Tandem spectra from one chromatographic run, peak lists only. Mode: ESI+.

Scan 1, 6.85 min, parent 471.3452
#Peak m/z	Int.
471.351	1.00
235.168	0.85
427.355	0.78
221.154	0.56
425.345	0.47
189.164	0.46
407.336	0.44
187.146	0.44
229.159	0.40
203.182	0.40
217.160	0.38
435.317	0.37
409.338	0.32
245.190	0.31
175.147	0.30
191.181	0.29
379.331	0.29
229.202	0.29

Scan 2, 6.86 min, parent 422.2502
#Peak m/z	Int.
362.236	1.00
250.105	0.39
422.247	0.33
211.147	0.28
251.089	0.24
239.184	0.22
363.228	0.22
333.276	0.21
213.173	0.18
336.237	0.17
365.135	0.16
310.106	0.15
187.109	0.15
410.144	0.15
263.122	0.14
405.368	0.14
248.101	0.13
369.140	0.13

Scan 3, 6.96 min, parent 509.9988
#Peak m/z	Int.
395.482	1.00
496.273	0.87
227.123	0.83
313.278	0.79
227.193	0.76
493.340	0.72
338.298	0.69
479.335	0.69
248.027	0.67
329.202	0.67
477.320	0.65
491.137	0.63
317.219	0.58
249.046	0.58
397.264	0.57
367.141	0.56
480.341	0.56
369.960	0.55

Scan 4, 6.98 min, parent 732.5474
#Peak m/z	Int.
474.372	1.00
498.382	0.55
470.353	0.43
195.121	0.35
396.088	0.29
496.365	0.29
533.393	0.27
239.147	0.26
729.445	0.24
503.316	0.23
313.272	0.23
553.462	0.23
301.213	0.22
445.430	0.22
618.251	0.22
325.196	0.21
394.214	0.21
410.223	0.21

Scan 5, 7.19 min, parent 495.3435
#Peak m/z	Int.
495.348	1.00
493.280	0.14
239.124	0.09
203.175	0.08
193.129	0.08
269.085	0.07
240.132	0.07
195.118	0.07
233.191	0.07
463.335	0.07
373.246	0.07
453.330	0.07
295.144	0.06
310.105	0.06
421.315	0.06
191.178	0.06
397.121	0.05
248.094	0.05

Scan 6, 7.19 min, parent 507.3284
#Peak m/z	Int.
507.329	1.00
253.199	0.06
173.129	0.05
243.121	0.05
311.267	0.04
277.317	0.04
447.343	0.04
468.408	0.04
219.134	0.04
305.096	0.04
425.345	0.04
417.163	0.04
313.171	0.04
275.136	0.04
197.133	0.04
450.245	0.04
505.384	0.03
381.184	0.03

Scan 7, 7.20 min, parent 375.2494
#Peak m/z	Int.
375.252	1.00
341.187	0.14
339.178	0.11
249.106	0.10
245.150	0.07
261.222	0.05
360.254	0.05

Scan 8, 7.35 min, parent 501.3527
#Peak m/z	Int.
501.353	1.00
499.338	0.19
336.221	0.13
417.268	0.12
198.148	0.12
327.155	0.11
316.153	0.10
267.163	0.10
365.168	0.10
365.226	0.10
292.228	0.09
499.281	0.09
434.191	0.09
221.151	0.09
281.976	0.09
427.289	0.09
312.177	0.08
339.232	0.08

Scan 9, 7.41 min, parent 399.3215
#Peak m/z	Int.
256.261	1.00
239.231	0.41
355.218	0.41
311.299	0.40
191.184	0.39
201.171	0.35
257.224	0.34
217.195	0.29
317.198	0.29
396.361	0.29
192.180	0.28
257.263	0.28
275.280	0.27
296.305	0.27
319.193	0.26
197.124	0.25
356.680	0.25
286.177	0.24

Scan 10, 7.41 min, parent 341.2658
#Peak m/z	Int.
341.268	1.00
255.211	0.18
257.269	0.17
278.258	0.17
215.086	0.14
199.136	0.13
271.095	0.12
283.257	0.10

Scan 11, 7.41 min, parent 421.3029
#Peak m/z	Int.
421.304	1.00
405.313	0.19
236.156	0.15
312.272	0.11
213.128	0.11
255.205	0.11
247.150	0.09
203.109	0.09
348.260	0.09
183.114	0.09
195.118	0.09
211.092	0.09
201.167	0.09
239.151	0.09
267.184	0.09
281.220	0.09
375.196	0.08
232.130	0.08

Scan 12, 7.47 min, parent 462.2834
#Peak m/z	Int.
251.198	1.00
208.131	0.96
181.122	0.78
226.145	0.63
350.159	0.61
201.162	0.59
185.131	0.58
352.176	0.52
216.098	0.51
379.305	0.50
205.131	0.47
313.224	0.47
425.369	0.46
316.193	0.46
351.191	0.46
249.178	0.45
199.143	0.44
187.117	0.43

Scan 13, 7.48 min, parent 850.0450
#Peak m/z	Int.
807.995	1.00
809.003	0.19
575.497	0.17
642.390	0.08
573.492	0.08
675.992	0.08
847.533	0.07
184.072	0.06
575.539	0.06
308.693	0.06
608.434	0.06
257.189	0.05
466.260	0.05
847.479	0.05
261.110	0.05
671.405	0.05
299.272	0.05
433.200	0.05

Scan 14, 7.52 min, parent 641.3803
#Peak m/z	Int.
641.381	1.00
579.310	0.23
639.341	0.19
554.252	0.16
639.274	0.16
623.248	0.16
536.237	0.12
609.271	0.11
578.244	0.11
638.261	0.11
581.274	0.11
491.210	0.10
591.231	0.09
581.233	0.09
597.388	0.09
599.274	0.08
492.209	0.08
625.258	0.08

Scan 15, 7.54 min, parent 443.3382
#Peak m/z	Int.
443.334	1.00
189.128	0.22
191.175	0.09
197.133	0.09
350.296	0.07
212.118	0.07
251.200	0.07
261.144	0.07
215.176	0.07
285.263	0.07
408.339	0.06
213.129	0.06
233.194	0.06
185.093	0.06
187.066	0.06
369.193	0.06
201.162	0.06
400.347	0.06

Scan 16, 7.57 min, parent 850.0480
#Peak m/z	Int.
807.999	1.00
184.074	0.28
808.999	0.17
575.496	0.13
495.298	0.06
573.491	0.05
239.238	0.05
415.247	0.05
457.664	0.05
185.134	0.04
411.355	0.04
347.150	0.04
266.086	0.04
207.078	0.04

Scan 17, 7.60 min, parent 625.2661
#Peak m/z	Int.
607.250	1.00
625.274	0.72
589.240	0.50
623.243	0.45
565.236	0.45
547.232	0.43
575.224	0.42
608.250	0.28
622.038	0.27
576.231	0.26
548.237	0.25
503.197	0.25
519.236	0.20
590.241	0.18
608.285	0.18
623.430	0.17
529.239	0.17
535.241	0.17

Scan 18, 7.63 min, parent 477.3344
#Peak m/z	Int.
477.333	1.00
415.277	0.11
363.177	0.08
233.148	0.06
312.232	0.06
205.093	0.05
197.096	0.05
308.103	0.05
247.096	0.05
235.208	0.05
299.209	0.05
281.182	0.04
303.157	0.04
424.215	0.04
278.271	0.04
184.074	0.04
194.148	0.04
307.119	0.04

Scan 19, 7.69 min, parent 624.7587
#Peak m/z	Int.
427.355	1.00
580.746	0.80
622.035	0.65
623.257	0.56
399.359	0.49
409.340	0.48
581.267	0.46
594.243	0.44
609.267	0.43
624.763	0.39
593.236	0.33
581.780	0.31
445.366	0.30
381.352	0.30
536.240	0.28
551.250	0.27
564.729	0.27
400.364	0.27

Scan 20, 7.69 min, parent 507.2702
#Peak m/z	Int.
507.271	1.00
359.181	0.08
219.070	0.06
437.271	0.06
299.160	0.06
232.148	0.06
191.107	0.06
393.224	0.06
336.208	0.05
477.337	0.05
485.833	0.05
401.228	0.05
491.343	0.04
199.146	0.04
188.107	0.04
289.182	0.04
263.141	0.04
505.338	0.04

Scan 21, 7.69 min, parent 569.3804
#Peak m/z	Int.
569.383	1.00
567.252	0.15
244.135	0.05
495.319	0.05
550.260	0.04
175.034	0.04
476.222	0.04
187.150	0.04
345.186	0.04
487.292	0.03
164.145	0.03
549.246	0.03
567.392	0.03
513.330	0.03
471.306	0.03
263.172	0.03
297.222	0.03
185.096	0.03

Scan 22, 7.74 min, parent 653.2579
#Peak m/z	Int.
566.254	1.00
593.243	0.47
567.258	0.31
653.255	0.18
565.248	0.15
594.238	0.14
561.215	0.14
259.170	0.11
568.263	0.11
621.236	0.09
650.453	0.08
493.230	0.07
525.246	0.07
622.238	0.07
562.211	0.07
538.227	0.06
636.246	0.06
506.197	0.06

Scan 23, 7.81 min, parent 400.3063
#Peak m/z	Int.
255.013	1.00
238.169	0.85
287.049	0.85
311.287	0.77
325.165	0.73
197.126	0.73
201.156	0.73
254.121	0.68
325.254	0.66
277.276	0.60
397.376	0.60
190.168	0.56
283.031	0.54
320.197	0.50
185.088	0.48
381.281	0.43
253.204	0.42
338.231	0.38

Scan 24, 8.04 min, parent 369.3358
#Peak m/z	Int.
256.304	1.00
285.310	0.88
367.376	0.88
184.072	0.85
201.960	0.83
204.185	0.75
207.215	0.69
273.075	0.62
201.164	0.55
291.302	0.55
325.360	0.54
339.220	0.54
283.038	0.47
268.265	0.33

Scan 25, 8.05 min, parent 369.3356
#Peak m/z	Int.
182.110	1.00
325.195	0.86
333.321	0.78
324.209	0.76
226.042	0.71
285.290	0.66
264.199	0.32

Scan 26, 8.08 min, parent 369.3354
#Peak m/z	Int.
315.302	1.00
256.304	0.98
239.181	0.73
250.256	0.65
177.104	0.63
291.313	0.57
294.045	0.50
289.288	0.49
191.111	0.46
253.191	0.42
285.293	0.41
199.961	0.39
209.207	0.37
345.241	0.37
227.194	0.36
269.945	0.35
176.158	0.35
178.957	0.32

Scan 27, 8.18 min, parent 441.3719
#Peak m/z	Int.
441.377	1.00
215.178	1.00
203.180	0.94
191.179	0.65
201.165	0.58
423.368	0.44
233.188	0.41
187.150	0.34
243.210	0.34
189.162	0.32
175.153	0.29
229.195	0.28
205.160	0.24
173.135	0.23
219.172	0.23
177.163	0.22
217.195	0.22
188.151	0.21

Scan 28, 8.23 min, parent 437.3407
#Peak m/z	Int.
203.180	1.00
201.164	0.98
437.337	0.96
215.179	0.77
391.332	0.39
239.182	0.36
177.161	0.27
280.186	0.24
255.210	0.24
223.147	0.22
245.187	0.21
253.193	0.20
202.166	0.19
189.162	0.19
229.194	0.18
315.226	0.18
285.184	0.17
241.194	0.14

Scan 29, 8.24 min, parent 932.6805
#Peak m/z	Int.
477.333	1.00
478.336	0.35
495.343	0.24
496.347	0.09
479.339	0.09
438.340	0.04

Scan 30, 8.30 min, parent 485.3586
#Peak m/z	Int.
485.364	1.00
483.376	0.34
215.169	0.24
367.284	0.17
187.031	0.17
226.145	0.17
191.141	0.15
331.334	0.15
206.190	0.15
482.349	0.15
212.156	0.14
198.132	0.14
190.121	0.13
179.071	0.13
259.230	0.13
444.390	0.13
193.090	0.12
183.026	0.12

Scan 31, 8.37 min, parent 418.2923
#Peak m/z	Int.
418.297	1.00
306.165	0.66
337.211	0.26
341.285	0.19
246.153	0.17
180.040	0.16
229.195	0.14
311.304	0.12
263.153	0.11
319.290	0.11
234.108	0.10
243.146	0.10
324.234	0.10
250.109	0.10
228.101	0.09
291.272	0.08
304.161	0.07
401.389	0.07

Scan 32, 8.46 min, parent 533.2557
#Peak m/z	Int.
533.255	1.00
507.279	0.12
435.257	0.07
447.210	0.05
508.283	0.05
463.293	0.04
187.114	0.04
489.266	0.04
279.152	0.03
461.266	0.03
313.196	0.03
434.307	0.03
450.301	0.03
229.077	0.03
531.389	0.03
315.277	0.03
433.224	0.02
513.378	0.02

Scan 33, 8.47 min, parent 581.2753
#Peak m/z	Int.
549.250	1.00
581.275	0.76
550.253	0.46
521.258	0.12
551.254	0.11
553.282	0.09
554.283	0.05
476.223	0.05
537.296	0.05
477.218	0.04
552.268	0.04

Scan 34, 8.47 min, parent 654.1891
#Peak m/z	Int.
594.169	1.00
595.172	0.58
596.166	0.51
539.244	0.35
540.243	0.17
597.173	0.16
494.144	0.12
522.146	0.09
496.146	0.08
495.155	0.07
521.125	0.05
651.277	0.05
523.148	0.05

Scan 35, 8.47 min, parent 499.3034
#Peak m/z	Int.
499.300	1.00
335.217	0.12
423.324	0.07
483.344	0.05
252.130	0.03
336.229	0.03
469.329	0.02
387.229	0.02
337.224	0.02
481.402	0.02
496.342	0.02
484.351	0.02
285.245	0.02
188.089	0.02
402.350	0.02
281.127	0.01
189.185	0.01
231.164	0.01

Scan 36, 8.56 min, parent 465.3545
#Peak m/z	Int.
465.350	1.00
241.153	0.27
405.322	0.25
463.284	0.17
223.129	0.14
393.262	0.14
305.227	0.13
420.106	0.13
446.333	0.13
463.323	0.11
387.211	0.11
321.130	0.11
415.108	0.11
225.091	0.11
429.319	0.11
235.066	0.10
403.329	0.10
291.205	0.10

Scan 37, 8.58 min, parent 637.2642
#Peak m/z	Int.
550.258	1.00
551.259	0.72
595.299	0.54
635.287	0.54
637.263	0.50
491.210	0.48
552.266	0.27
492.209	0.26
478.231	0.26
577.246	0.26
534.266	0.25
565.274	0.23
533.268	0.20
535.269	0.17
593.270	0.17
447.247	0.14
536.247	0.14
185.093	0.13

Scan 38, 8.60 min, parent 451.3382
#Peak m/z	Int.
451.334	1.00
391.321	0.14
220.220	0.12
189.167	0.10
229.192	0.09
179.078	0.09
389.185	0.08
351.250	0.07
205.190	0.07
449.269	0.07
239.174	0.07
233.189	0.07
282.243	0.07
343.096	0.07
183.072	0.06
367.144	0.06
435.233	0.06
420.286	0.06

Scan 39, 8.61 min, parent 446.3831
#Peak m/z	Int.
315.306	1.00
333.311	0.97
291.297	0.31
175.153	0.31
329.324	0.27
316.304	0.24
241.197	0.21
221.229	0.20
409.367	0.19
231.215	0.18
277.293	0.16
225.211	0.15
193.161	0.14
286.803	0.14
206.199	0.14
268.172	0.13
233.152	0.12
235.238	0.12

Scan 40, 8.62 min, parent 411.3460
#Peak m/z	Int.
315.305	1.00
253.195	0.59
231.206	0.35
259.253	0.24
217.192	0.22
289.288	0.22
179.177	0.20
203.174	0.19
273.177	0.19
181.150	0.18
220.209	0.18
245.227	0.18
268.057	0.18
273.255	0.18
295.253	0.17
201.162	0.17
339.221	0.17
295.289	0.17

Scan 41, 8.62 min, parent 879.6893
#Peak m/z	Int.
451.338	1.00
452.342	0.26
465.353	0.16
466.358	0.06

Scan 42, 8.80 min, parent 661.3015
#Peak m/z	Int.
575.267	1.00
515.243	0.49
661.302	0.41
473.232	0.32
576.268	0.28
459.217	0.26
516.246	0.19
487.247	0.19
547.269	0.17
601.284	0.14
488.253	0.11
460.220	0.11
474.233	0.08
577.272	0.06
602.287	0.06
548.265	0.05
543.229	0.05

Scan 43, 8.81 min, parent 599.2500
#Peak m/z	Int.
599.248	1.00
481.224	0.76
567.228	0.56
539.227	0.41
482.228	0.29
568.227	0.29
536.203	0.26
512.242	0.19
540.229	0.18
508.203	0.15
525.218	0.12
493.194	0.09
507.205	0.09
571.259	0.07
537.206	0.07
509.191	0.07
198.130	0.06
471.339	0.06

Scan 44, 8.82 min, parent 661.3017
#Peak m/z	Int.
575.264	1.00
515.241	0.52
661.300	0.47
576.265	0.46
487.248	0.33
473.232	0.32
547.270	0.31
459.224	0.30
601.278	0.20
516.245	0.19
389.248	0.11
503.240	0.10
488.253	0.09
447.303	0.09
577.277	0.08
474.235	0.08
249.076	0.08
548.266	0.07

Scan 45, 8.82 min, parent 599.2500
#Peak m/z	Int.
599.251	1.00
567.222	0.98
481.224	0.72
539.233	0.71
540.227	0.50
512.241	0.49
568.229	0.33
493.184	0.26
536.200	0.24
482.227	0.18
494.191	0.14
525.214	0.13
508.217	0.13
526.213	0.12
537.217	0.11
304.195	0.11
237.076	0.10
541.369	0.10

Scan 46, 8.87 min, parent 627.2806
#Peak m/z	Int.
627.283	1.00
551.268	0.54
583.298	0.39
552.268	0.28
595.276	0.26
568.413	0.12
599.284	0.11
263.120	0.10
585.307	0.10
298.166	0.10
546.271	0.09
354.223	0.09
606.287	0.09
564.244	0.08
326.158	0.08
474.694	0.08
520.267	0.08
541.241	0.08

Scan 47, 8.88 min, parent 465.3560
#Peak m/z	Int.
465.357	1.00
353.328	0.19
463.321	0.19
239.144	0.17
222.038	0.16
408.285	0.16
325.287	0.15
381.160	0.15
330.320	0.15
199.143	0.13
368.343	0.13
307.358	0.12
193.112	0.12
203.152	0.12
245.128	0.11
255.176	0.11
187.145	0.11
335.275	0.11

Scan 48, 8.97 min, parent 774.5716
#Peak m/z	Int.
184.073	1.00
286.272	0.76
308.257	0.55
274.251	0.54
772.604	0.49
290.248	0.46
257.222	0.37
756.579	0.33
273.219	0.31
245.226	0.28
576.500	0.28
599.510	0.28
247.238	0.28
275.199	0.25
278.244	0.25
243.207	0.22
276.235	0.22
771.629	0.21

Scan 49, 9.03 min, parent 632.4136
#Peak m/z	Int.
632.409	1.00
572.394	0.36
630.278	0.11
520.285	0.10
211.096	0.09
262.155	0.09
460.264	0.08
630.459	0.07
309.149	0.07
630.390	0.07
573.388	0.06
218.154	0.06
571.396	0.06
248.127	0.06
282.288	0.06
601.428	0.06
242.096	0.05
629.274	0.05

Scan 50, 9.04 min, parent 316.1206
#Peak m/z	Int.
260.058	1.00
316.117	0.57
261.059	0.50
231.036	0.24
262.056	0.23
197.084	0.16
233.051	0.11
297.257	0.11
204.125	0.10
286.075	0.10
253.145	0.10
256.276	0.09
210.137	0.09
193.982	0.09
229.030	0.09
192.042	0.08
258.080	0.08
238.119	0.07

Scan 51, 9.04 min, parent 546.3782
#Peak m/z	Int.
546.376	1.00
544.361	0.15
434.242	0.12
437.214	0.12
490.312	0.12
183.067	0.10
435.251	0.09
489.315	0.07
181.085	0.06
377.198	0.06
243.090	0.06
209.081	0.05
265.142	0.05
432.237	0.05
208.102	0.05
255.087	0.04
265.175	0.04
311.300	0.04

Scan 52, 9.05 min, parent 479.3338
#Peak m/z	Int.
479.339	1.00
419.318	0.72
391.315	0.12
461.354	0.10
295.241	0.10
225.111	0.08
359.220	0.08
225.162	0.08
239.126	0.08
188.154	0.07
309.100	0.07
339.270	0.07
432.343	0.07
313.092	0.07
363.266	0.06
300.288	0.06
250.175	0.06
410.343	0.06

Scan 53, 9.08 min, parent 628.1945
#Peak m/z	Int.
355.070	1.00
285.010	0.46
299.061	0.43
223.064	0.38
356.071	0.34
359.027	0.22
225.046	0.21
357.071	0.17
266.139	0.14
266.998	0.13
281.051	0.13
248.127	0.12
300.061	0.11
286.009	0.10
371.100	0.10
360.026	0.07
303.020	0.07
207.030	0.07

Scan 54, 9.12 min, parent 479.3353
#Peak m/z	Int.
479.341	1.00
419.311	0.16
421.327	0.16
195.107	0.14
299.238	0.09
303.219	0.09
301.210	0.08
207.177	0.08
477.320	0.08
211.163	0.07
200.130	0.07
243.192	0.07
242.219	0.07
295.225	0.06
216.184	0.06
411.341	0.06
431.288	0.06
289.176	0.06

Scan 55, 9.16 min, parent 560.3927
#Peak m/z	Int.
560.395	1.00
448.266	0.42
236.126	0.16
558.376	0.11
336.140	0.08
449.267	0.08
208.133	0.06
277.139	0.06
199.094	0.05
446.245	0.05
276.119	0.05
501.375	0.05
388.248	0.04
193.117	0.04
237.133	0.04
207.133	0.04
500.378	0.03
209.135	0.03

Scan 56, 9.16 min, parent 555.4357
#Peak m/z	Int.
236.129	1.00
208.133	0.41
446.246	0.34
237.132	0.28
181.122	0.17
163.114	0.10
203.075	0.09
553.430	0.08
178.123	0.08
206.120	0.07
179.071	0.07
360.232	0.06
246.121	0.06
252.122	0.06
537.428	0.06
363.213	0.06
463.407	0.06
522.405	0.06

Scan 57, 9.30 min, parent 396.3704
#Peak m/z	Int.
199.148	1.00
396.369	0.96
213.166	0.83
173.133	0.52
255.211	0.42
185.131	0.41
187.147	0.41
201.163	0.40
301.288	0.40
259.207	0.35
241.198	0.33
329.323	0.30
275.273	0.28
247.241	0.28
215.178	0.24
313.287	0.24
191.184	0.23
286.262	0.23

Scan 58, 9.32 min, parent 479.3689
#Peak m/z	Int.
419.350	1.00
217.193	0.38
255.959	0.28
213.164	0.27
214.991	0.26
319.104	0.26
413.281	0.25
420.353	0.25
183.115	0.24
300.066	0.23
375.337	0.23
428.343	0.22
315.094	0.21
355.232	0.20
367.213	0.18
418.154	0.18
462.377	0.18
450.301	0.18

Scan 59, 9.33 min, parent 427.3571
#Peak m/z	Int.
427.352	1.00
409.348	0.60
221.153	0.29
324.325	0.24
381.307	0.23
258.225	0.23
323.231	0.22
177.086	0.21
369.122	0.21
177.174	0.21
185.132	0.21
211.148	0.20
385.108	0.20
200.144	0.19
225.165	0.19
229.198	0.19
237.038	0.18
381.342	0.17

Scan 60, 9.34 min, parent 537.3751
#Peak m/z	Int.
537.377	1.00
225.109	0.44
313.269	0.17
449.461	0.16
535.362	0.16
462.280	0.14
275.261	0.14
504.397	0.12
282.278	0.12
309.272	0.12
192.098	0.11
249.117	0.11
462.354	0.11
384.343	0.11
442.339	0.10
496.367	0.10
511.228	0.10
185.129	0.10

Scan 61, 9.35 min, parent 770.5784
#Peak m/z	Int.
184.071	1.00
300.290	0.39
290.240	0.32
767.628	0.27
431.177	0.26
276.265	0.24
273.238	0.21
326.101	0.20
768.620	0.20
767.542	0.19
572.490	0.19
281.097	0.18
509.357	0.18
355.098	0.17
422.173	0.17
310.269	0.17
337.275	0.17
766.658	0.16

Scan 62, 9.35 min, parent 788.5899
#Peak m/z	Int.
184.073	1.00
185.074	0.12
274.254	0.11
606.545	0.09
275.236	0.09
278.251	0.07
786.530	0.06
245.228	0.06
257.234	0.06
186.078	0.05
624.569	0.05
300.288	0.05
574.508	0.05
556.512	0.04
604.538	0.04
524.395	0.04
786.608	0.04
603.534	0.04

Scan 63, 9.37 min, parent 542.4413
#Peak m/z	Int.
524.425	1.00
542.435	0.74
525.439	0.50
540.391	0.35
539.414	0.27
539.369	0.27
380.385	0.25
506.425	0.22
177.089	0.22
384.380	0.20
477.404	0.20
508.353	0.19
246.077	0.19
183.058	0.19
464.403	0.18
244.079	0.18
509.350	0.17
526.454	0.17

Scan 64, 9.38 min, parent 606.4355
#Peak m/z	Int.
276.162	1.00
606.435	0.98
322.166	0.90
336.180	0.68
235.131	0.66
258.147	0.51
217.121	0.50
434.289	0.39
494.312	0.38
277.164	0.27
547.271	0.27
364.171	0.26
216.139	0.26
435.293	0.19
259.160	0.19
278.164	0.16
383.193	0.15
313.273	0.15

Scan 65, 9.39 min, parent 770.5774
#Peak m/z	Int.
290.244	1.00
184.072	0.99
300.289	0.58
273.221	0.48
420.355	0.41
767.646	0.40
388.243	0.39
766.648	0.38
438.359	0.37
572.503	0.32
474.390	0.29
590.514	0.26
308.254	0.24
767.491	0.24
573.498	0.23
217.104	0.23
262.225	0.22
247.242	0.20

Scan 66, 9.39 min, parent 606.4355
#Peak m/z	Int.
276.161	1.00
336.181	0.66
258.148	0.52
434.294	0.45
606.436	0.38
322.162	0.30
382.181	0.26
217.122	0.23
235.136	0.22
277.165	0.19
323.167	0.18
364.175	0.17
494.305	0.16
337.182	0.12
304.149	0.09
495.299	0.08
259.151	0.08
207.140	0.08

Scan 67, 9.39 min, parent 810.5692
#Peak m/z	Int.
666.420	1.00
184.075	0.51
667.420	0.32
810.569	0.24
668.434	0.12
793.564	0.10
778.552	0.10
807.516	0.09
792.551	0.08
465.272	0.07
806.517	0.07
667.490	0.07
265.105	0.07
750.520	0.06
384.163	0.06
369.222	0.05
479.323	0.05
321.270	0.05

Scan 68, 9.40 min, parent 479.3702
#Peak m/z	Int.
347.176	1.00
291.115	0.84
479.372	0.56
235.050	0.50
419.349	0.43
292.116	0.35
348.180	0.33
420.353	0.19
403.239	0.13
215.084	0.07
204.111	0.05
187.159	0.05
348.218	0.05
350.185	0.04
349.180	0.04
477.335	0.04
421.358	0.04
212.127	0.04

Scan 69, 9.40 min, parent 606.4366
#Peak m/z	Int.
276.161	1.00
322.164	0.89
258.148	0.70
336.178	0.60
434.288	0.57
235.135	0.41
217.122	0.36
382.185	0.30
606.431	0.29
494.308	0.22
277.161	0.22
435.294	0.17
364.169	0.14
248.126	0.14
323.171	0.13
337.185	0.13
259.147	0.13
294.172	0.10

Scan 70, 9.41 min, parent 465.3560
#Peak m/z	Int.
465.356	1.00
423.320	0.56
424.318	0.33
405.332	0.25
371.334	0.22
183.119	0.19
215.110	0.19
180.109	0.18
208.148	0.17
271.248	0.16
223.147	0.15
309.194	0.14
313.087	0.14
248.105	0.14
375.118	0.13
408.466	0.13
403.386	0.13
408.298	0.13

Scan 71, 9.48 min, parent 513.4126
#Peak m/z	Int.
513.411	1.00
511.379	0.16
510.367	0.13
443.272	0.08
483.342	0.07
377.334	0.07
367.230	0.06
382.189	0.06
388.196	0.06
394.110	0.06
331.141	0.06
281.187	0.05
174.004	0.05
431.389	0.05
193.195	0.04
404.160	0.04
397.369	0.04
215.184	0.04

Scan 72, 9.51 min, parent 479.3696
#Peak m/z	Int.
479.366	1.00
477.334	0.63
383.333	0.15
435.316	0.15
347.305	0.14
205.082	0.14
245.183	0.14
222.115	0.13
219.103	0.12
280.065	0.12
290.307	0.12
338.091	0.12
249.117	0.12
405.246	0.11
299.182	0.11
436.317	0.11
311.063	0.10
177.158	0.10

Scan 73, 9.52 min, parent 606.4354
#Peak m/z	Int.
322.164	1.00
276.161	0.34
606.437	0.31
434.290	0.31
304.152	0.23
323.168	0.16
494.307	0.10
435.294	0.10
546.415	0.09
388.285	0.08
277.164	0.06
235.134	0.05
258.146	0.05
547.273	0.05

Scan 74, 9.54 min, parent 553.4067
#Peak m/z	Int.
553.405	1.00
241.139	0.25
297.169	0.25
550.622	0.15
551.637	0.11
242.153	0.09
313.278	0.09
210.115	0.06
521.375	0.06
243.160	0.06
551.380	0.05
209.111	0.05
469.373	0.05
173.098	0.05
355.256	0.04
257.136	0.04
257.191	0.04
438.158	0.04

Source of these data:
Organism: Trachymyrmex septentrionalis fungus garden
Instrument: maXis
Material: fungus garden
Method: C18 reversed phase, ESI, maXis Q-TOF
Extract: dichloromethane/methanol
Title: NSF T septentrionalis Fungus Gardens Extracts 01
